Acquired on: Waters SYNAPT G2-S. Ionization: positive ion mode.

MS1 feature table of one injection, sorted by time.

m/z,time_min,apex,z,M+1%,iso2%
259.140,7.68,1.1e3,-,-,-
247.129,7.68,8.7e2,-,-,-
224.092,7.68,8.3e2,-,-,-
192.033,7.68,7.0e2,-,-,-
166.097,7.68,6.7e2,-,-,-
253.118,7.68,6.6e2,-,-,-
301.103,7.68,5.3e2,-,-,-
474.165,7.68,5.3e2,1,40,-
101.060,7.70,1.8e3,-,-,-
118.086,7.70,7.6e2,-,-,-
164.037,7.70,6.8e2,-,-,-
314.169,7.70,5.3e2,-,-,-
761.219,7.71,1.0e3,-,-,-
204.123,7.71,9.1e2,-,-,-
174.039,7.71,7.1e2,-,-,-
451.254,7.71,6.9e2,-,-,-
362.217,7.73,1.8e3,1,21,-
360.202,7.73,1.6e3,1,32,-
834.239,7.73,1.3e3,-,-,-
227.092,7.73,1.0e3,-,-,-
251.102,7.73,6.9e2,-,-,-
276.108,7.73,6.5e2,-,-,-
314.174,7.73,6.1e2,-,-,-
177.123,7.73,5.6e2,-,-,-
316.051,7.75,7.8e2,-,-,-
244.130,7.75,7.7e2,-,-,-
255.107,7.75,5.1e2,-,-,-
273.109,7.75,4.7e2,-,-,-
269.150,7.76,1.1e3,-,-,-
246.112,7.76,8.0e2,-,-,-
272.114,7.76,8.0e2,-,-,-
165.055,7.76,5.2e2,-,-,-
323.122,7.76,5.0e2,-,-,-
180.066,7.76,4.6e2,-,-,-
224.104,7.78,1.0e3,-,-,-
384.187,7.78,8.3e2,-,-,-
322.149,7.78,6.3e2,-,-,-
285.149,7.78,6.2e2,-,-,-
232.166,7.78,5.5e2,-,-,-
211.058,7.80,1.5e3,-,-,-
